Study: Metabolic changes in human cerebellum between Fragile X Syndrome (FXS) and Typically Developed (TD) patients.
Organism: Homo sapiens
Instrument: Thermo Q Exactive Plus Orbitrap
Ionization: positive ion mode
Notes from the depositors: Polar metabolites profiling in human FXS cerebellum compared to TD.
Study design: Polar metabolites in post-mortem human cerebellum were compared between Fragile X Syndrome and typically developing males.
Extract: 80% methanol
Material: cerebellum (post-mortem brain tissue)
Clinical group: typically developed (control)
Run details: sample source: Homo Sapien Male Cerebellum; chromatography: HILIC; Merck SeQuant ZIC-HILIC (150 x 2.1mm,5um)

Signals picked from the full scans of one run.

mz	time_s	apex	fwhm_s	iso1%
223.169	122	1.9e4	16	-
147.065	122	1.9e4	22	-
442.337	123	1.6e5	9	-
422.290	123	5.7e4	13	-
382.295	123	5.4e4	10	-
246.152	123	5.0e4	7	-
753.517	123	2.3e4	38	-
243.183	125	1.4e5	10	29
316.212	125	1.1e5	12	-
398.290	125	9.5e4	12	28
530.391	125	5.8e4	9	-
303.173	125	4.3e4	6	-
209.154	125	3.0e4	53	-
195.138	125	3.0e4	10	-
167.107	125	2.6e4	122	-
128.071	125	2.5e4	44	-
137.025	125	2.3e4	13	-
256.175	125	2.2e4	9	-
143.081	125	2.2e4	28	-
213.148	125	1.7e4	10	-
172.169	126	1.0e5	16	-
384.295	126	1.0e5	7	-
258.116	126	8.2e4	10	-
438.285	126	6.1e4	13	-
185.201	126	5.7e4	32	-
155.047	126	5.2e4	9	-
98.985	126	4.8e4	18	-
703.574	126	4.1e4	15	-
273.253	126	3.2e4	6	-
159.157	126	2.9e4	16	-
377.229	126	2.3e4	12	-
316.175	126	2.1e4	9	-
300.217	128	1.5e5	9	-
228.196	128	1.3e5	19	-
731.606	128	1.2e5	19	50
414.285	128	1.0e5	13	30
272.185	128	9.7e4	13	-
255.159	128	7.1e4	7	-
621.303	128	5.9e4	12	-
563.228	128	5.2e4	9	-
326.253	128	4.6e4	9	-
174.131	128	4.3e4	6	-
121.101	128	2.7e4	15	-
300.195	128	2.7e4	10	-
424.305	128	2.5e4	9	-
153.091	128	2.4e4	34	-
601.334	129	1.6e5	12	-
400.305	129	8.1e4	15	-
361.273	129	6.5e4	10	-
214.180	129	5.6e4	10	-
603.292	129	4.6e4	12	-
454.279	129	4.0e4	23	-
113.111	129	3.5e4	47	-
142.142	129	2.5e4	18	-
141.091	129	2.5e4	13	-
526.314	131	1.5e5	13	29
331.205	131	8.8e4	7	29
272.131	131	5.0e4	9	-
430.280	131	4.8e4	21	-
212.106	131	4.7e4	12	-
386.274	131	4.5e4	12	-
440.300	131	4.3e4	13	-
638.329	131	3.2e4	9	-
126.103	131	3.2e4	23	-
193.122	131	2.8e4	31	-
482.324	132	7.9e4	13	-
341.305	132	4.8e4	10	-
466.329	132	4.6e4	12	-
544.339	132	4.4e4	9	-
200.165	132	4.1e4	28	-
123.081	132	3.9e4	21	-
480.308	132	3.3e4	10	-
272.222	132	3.1e4	15	-
139.112	132	3.0e4	19	-
426.269	132	2.8e4	7	-
356.264	132	2.4e4	7	-
171.142	132	2.4e4	18	-
260.131	132	2.2e4	10	-
623.315	132	2.1e4	9	-
129.066	132	2.0e4	18	-
157.994	132	2.0e4	19	-
524.371	134	1.2e5	13	30
342.248	134	7.8e4	7	-
602.338	134	5.5e4	12	-
281.196	134	5.4e4	9	-
438.298	134	4.4e4	9	-
306.191	134	3.5e4	6	-
313.274	134	3.3e4	10	-
298.222	134	2.6e4	7	-
115.076	134	2.4e4	12	-
160.901	134	2.3e4	16	-
75.094	134	2.2e4	23	-
318.191	134	1.9e4	18	-
372.258	135	8.4e4	9	-
555.293	135	8.1e4	12	-
352.233	135	7.5e4	9	-
216.196	135	4.8e4	7	-
133.101	135	2.9e4	15	-
79.042	135	2.5e4	18	-
216.123	135	2.3e4	12	-
211.200	135	1.8e4	13	-
328.233	136	9.7e4	7	-
237.170	136	6.3e4	9	-
573.303	136	5.0e4	12	-
108.081	136	3.0e4	61	-
258.206	136	3.0e4	18	-
219.174	136	2.9e4	63	-
134.118	136	2.9e4	21	-
155.107	136	2.5e4	45	-
518.320	136	2.2e4	6	-
200.128	136	2.1e4	21	-
416.300	138	8.4e4	12	-
360.201	138	4.5e4	9	-
128.954	138	3.3e4	29	-
290.269	138	2.6e4	13	-
184.170	138	2.4e4	21	-
400.378	138	2.0e4	9	-
267.180	139	9.8e4	7	-
494.324	139	5.0e4	9	-
476.307	139	4.9e4	6	-
284.206	139	2.9e4	7	-
151.087	139	2.7e4	38	-
384.195	139	2.7e4	6	-
825.772	139	2.7e4	13	-
107.967	139	2.4e4	15	-
233.915	141	1.6e5	10	-
235.913	141	1.4e5	10	-
305.153	141	8.2e4	7	-
193.144	141	6.9e4	9	-
358.243	141	4.3e4	6	-
206.063	141	3.8e4	10	-
235.080	141	2.2e4	15	-
433.254	141	2.2e4	9	-
131.997	141	1.9e4	13	-
401.247	141	1.8e4	13	-
150.007	141	1.8e4	6	-
223.154	142	1.3e5	7	-
314.217	142	8.0e4	7	-
421.248	142	8.0e4	7	-
432.280	142	6.9e4	9	-
350.210	142	6.9e4	7	-
376.190	142	4.3e4	6	-
279.170	142	4.2e4	9	-
330.238	142	3.9e4	10	-
468.308	142	3.2e4	9	-
200.237	142	3.1e4	28	-
113.104	142	2.9e4	15	-
201.160	142	2.4e4	25	-
610.576	142	2.3e4	9	-
332.331	142	2.3e4	7	-
796.540	142	2.0e4	28	-
118.069	142	1.7e4	10	-
388.254	144	1.2e5	9	-
207.149	144	6.0e4	7	-
796.737	144	2.6e4	53	-
208.133	144	2.2e4	9	-
417.314	144	2.0e4	12	-
153.102	144	2.0e4	26	-
343.295	145	1.3e5	9	19
253.164	145	6.6e4	7	-
198.185	145	3.7e4	18	-
182.009	145	2.8e4	18	-
105.111	145	2.6e4	15	-
180.159	145	2.2e4	15	-
666.469	145	2.0e4	13	-
407.232	147	9.1e4	7	-
124.087	147	5.8e4	32	-
316.175	147	3.9e4	18	-
838.783	147	2.5e4	23	-
91.095	147	2.4e4	9	-
150.027	147	2.4e4	22	-
283.175	148	1.3e5	6	-
172.133	148	1.3e5	12	-
216.069	148	1.1e5	7	-
444.331	148	4.3e4	50	-
212.164	150	1.5e5	7	-
230.175	150	1.5e5	7	-
736.926	150	1.3e5	7	106
245.186	150	1.1e5	9	-
218.084	150	1.1e5	7	-
209.138	150	1.0e5	6	-
215.978	150	7.6e4	7	-
342.239	150	4.5e4	6	-
274.110	150	3.7e4	7	-
186.149	150	2.9e4	51	-
639.610	150	2.4e4	9	-
126.066	150	2.2e4	31	-
651.353	151	1.3e5	7	-
256.175	151	1.3e5	6	-
265.155	151	9.3e4	7	-
204.069	151	7.7e4	7	-
216.159	151	5.9e4	10	-
432.295	151	5.9e4	12	-
890.655	151	5.5e4	10	89
456.295	151	4.4e4	16	-
143.118	151	3.4e4	186	-
174.149	151	3.4e4	31	-
115.095	151	3.2e4	37	-
881.834	151	2.8e4	31	-
174.112	151	2.5e4	29	-
